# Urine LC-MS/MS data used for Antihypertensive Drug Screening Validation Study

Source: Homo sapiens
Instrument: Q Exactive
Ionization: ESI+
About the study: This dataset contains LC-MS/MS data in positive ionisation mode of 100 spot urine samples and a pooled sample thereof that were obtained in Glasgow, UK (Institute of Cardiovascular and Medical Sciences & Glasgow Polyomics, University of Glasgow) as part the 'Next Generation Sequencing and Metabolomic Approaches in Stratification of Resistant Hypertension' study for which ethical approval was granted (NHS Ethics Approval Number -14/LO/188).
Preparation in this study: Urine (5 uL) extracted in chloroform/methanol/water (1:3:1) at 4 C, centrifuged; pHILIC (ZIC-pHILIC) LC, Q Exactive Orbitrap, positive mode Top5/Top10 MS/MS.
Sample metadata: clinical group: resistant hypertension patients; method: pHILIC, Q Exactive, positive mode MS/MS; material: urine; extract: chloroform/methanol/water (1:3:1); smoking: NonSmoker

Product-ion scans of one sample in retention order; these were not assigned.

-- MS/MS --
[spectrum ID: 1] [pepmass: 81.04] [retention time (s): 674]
m/e, Abundance (%)
53.998, 37
54.034, 100
73.089, 3

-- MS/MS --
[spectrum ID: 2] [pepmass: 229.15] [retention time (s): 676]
m/e, Abundance (%)
58.065, 1
68.050, 3
70.065, 100
86.060, 4
132.065, 12
142.087, 1
229.151, 3

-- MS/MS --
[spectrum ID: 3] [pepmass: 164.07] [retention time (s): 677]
m/e, Abundance (%)
61.011, 2
73.010, 13
82.014, 4
83.952, 2
87.044, 3
91.054, 2
100.024, 100
105.044, 3
118.035, 61
119.016, 66
123.040, 14
139.117, 3
141.051, 5
147.048, 27
148.022, 3
164.071, 11

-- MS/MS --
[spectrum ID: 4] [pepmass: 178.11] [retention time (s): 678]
m/e, Abundance (%)
50.917, 6
58.065, 8
60.081, 10
102.092, 12
119.034, 10
145.026, 6
178.107, 100

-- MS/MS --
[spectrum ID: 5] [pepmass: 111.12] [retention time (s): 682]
m/e, Abundance (%)
53.002, 16
55.055, 29
69.033, 4
69.070, 100
70.065, 5
82.053, 5
83.060, 11
94.065, 3

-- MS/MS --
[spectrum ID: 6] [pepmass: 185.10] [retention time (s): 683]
m/e, Abundance (%)
83.060, 24
97.063, 11
125.082, 100
125.108, 26
185.103, 87

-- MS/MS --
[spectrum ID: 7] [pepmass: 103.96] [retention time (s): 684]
m/e, Abundance (%)
57.034, 11
58.066, 100
62.982, 2
86.060, 13

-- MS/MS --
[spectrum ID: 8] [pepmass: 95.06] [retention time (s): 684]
m/e, Abundance (%)
53.998, 82
54.034, 54
68.050, 16
69.963, 2
95.060, 100

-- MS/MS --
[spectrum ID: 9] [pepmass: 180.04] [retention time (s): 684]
m/e, Abundance (%)
56.965, 100
97.991, 4
105.033, 9
116.002, 11

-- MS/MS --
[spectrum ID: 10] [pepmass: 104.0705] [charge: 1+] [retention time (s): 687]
m/e, Abundance (%)
57.034, 7
58.066, 100
75.044, 4
84.098, 3
86.060, 16
87.867, 3
104.070, 41

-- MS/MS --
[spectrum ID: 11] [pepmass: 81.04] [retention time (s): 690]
m/e, Abundance (%)
53.998, 26
54.034, 100

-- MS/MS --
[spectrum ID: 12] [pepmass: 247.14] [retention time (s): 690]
m/e, Abundance (%)
50.956, 2
60.056, 6
70.065, 92
71.049, 10
74.024, 4
84.081, 3
88.076, 4
90.055, 4
109.064, 2
112.087, 4
115.086, 4
116.071, 12
121.976, 2
124.087, 16
130.098, 3
158.093, 4
162.797, 3
175.118, 21
187.109, 3
188.090, 21
230.114, 4
247.141, 100

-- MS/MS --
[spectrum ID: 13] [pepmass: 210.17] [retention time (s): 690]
m/e, Abundance (%)
52.951, 2
59.049, 100
75.005, 3
117.091, 21
128.953, 44
193.145, 8

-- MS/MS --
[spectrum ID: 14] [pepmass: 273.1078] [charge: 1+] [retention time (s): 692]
m/e, Abundance (%)
95.060, 19
96.068, 13
123.055, 2
141.065, 100
273.109, 1

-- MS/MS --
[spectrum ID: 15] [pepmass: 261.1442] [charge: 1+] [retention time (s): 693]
m/e, Abundance (%)
52.907, 1
56.050, 2
58.066, 32
59.073, 3
60.081, 4
69.033, 2
84.044, 4
84.080, 3
86.060, 3
96.044, 2
98.060, 4
100.075, 8
105.991, 2
106.000, 2
132.065, 5
171.145, 2
215.139, 32
220.951, 2
243.097, 3
261.145, 100

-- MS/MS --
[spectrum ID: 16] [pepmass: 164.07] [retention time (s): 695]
m/e, Abundance (%)
61.011, 2
82.014, 11
100.024, 100
118.035, 64
123.040, 11
124.096, 2
131.097, 2
141.051, 8
147.046, 2
148.022, 3
164.069, 4

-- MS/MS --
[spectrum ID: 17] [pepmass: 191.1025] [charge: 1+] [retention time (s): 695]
m/e, Abundance (%)
50.955, 2
53.003, 3
56.050, 16
59.986, 2
62.060, 58
84.045, 100
85.029, 4
102.080, 3
128.070, 28
130.050, 6
173.092, 4
174.077, 35
191.104, 14

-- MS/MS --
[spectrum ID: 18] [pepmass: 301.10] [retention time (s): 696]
m/e, Abundance (%)
54.034, 3
57.034, 2
68.050, 1
81.045, 2
84.044, 2
95.060, 14
96.044, 2
96.068, 10
97.075, 19
123.055, 93
125.070, 17
130.890, 1
169.060, 100

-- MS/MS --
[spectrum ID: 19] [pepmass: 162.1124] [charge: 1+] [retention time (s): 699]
m/e, Abundance (%)
53.003, 1
57.034, 6
57.070, 12
60.081, 1
65.039, 2
67.055, 30
70.030, 1
70.065, 1
71.049, 5
85.028, 2
85.065, 67
95.049, 4
98.096, 9
107.003, 1
116.107, 66
128.011, 1
162.112, 100

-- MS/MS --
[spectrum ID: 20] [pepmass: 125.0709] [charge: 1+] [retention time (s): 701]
m/e, Abundance (%)
95.060, 26
96.068, 77
97.076, 70
125.070, 100

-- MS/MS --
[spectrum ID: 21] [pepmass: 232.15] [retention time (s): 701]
m/e, Abundance (%)
84.081, 62
85.084, 54
128.090, 11
185.865, 6
215.122, 6
224.118, 6
232.150, 100

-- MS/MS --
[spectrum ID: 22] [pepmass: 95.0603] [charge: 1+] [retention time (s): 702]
m/e, Abundance (%)
53.998, 73
54.034, 43
68.050, 14
95.060, 100

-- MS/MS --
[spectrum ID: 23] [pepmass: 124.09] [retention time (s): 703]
m/e, Abundance (%)
56.050, 5
83.060, 21
96.068, 4
124.087, 100

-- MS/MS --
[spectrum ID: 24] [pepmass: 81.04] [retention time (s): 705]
m/e, Abundance (%)
53.998, 28
54.034, 100
67.008, 3

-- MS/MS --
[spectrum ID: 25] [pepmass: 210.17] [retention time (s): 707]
m/e, Abundance (%)
53.038, 3
59.049, 100
62.045, 3
62.982, 6
80.090, 3
88.040, 3
117.091, 21
123.949, 4
128.954, 66
150.067, 4
193.142, 8

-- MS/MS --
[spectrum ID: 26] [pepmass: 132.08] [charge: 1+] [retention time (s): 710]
m/e, Abundance (%)
70.065, 8
86.060, 7
88.075, 9
90.055, 100
132.076, 65

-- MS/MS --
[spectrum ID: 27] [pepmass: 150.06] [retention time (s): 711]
m/e, Abundance (%)
58.995, 8
62.929, 3
62.990, 3
73.028, 5
77.006, 7
87.026, 3
105.001, 100
130.015, 3
133.032, 59

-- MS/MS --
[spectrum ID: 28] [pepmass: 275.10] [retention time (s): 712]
m/e, Abundance (%)
62.982, 3
81.081, 1
101.874, 1
112.073, 8
125.070, 6
128.954, 54
144.993, 35
163.004, 1
168.947, 6
226.149, 2
234.077, 100

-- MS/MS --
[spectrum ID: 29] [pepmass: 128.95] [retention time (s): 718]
m/e, Abundance (%)
56.050, 11
62.982, 1
83.061, 100
84.081, 4
128.953, 6

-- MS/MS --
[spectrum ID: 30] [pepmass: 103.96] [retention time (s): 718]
m/e, Abundance (%)
57.034, 20
58.066, 100
62.982, 16
86.060, 22
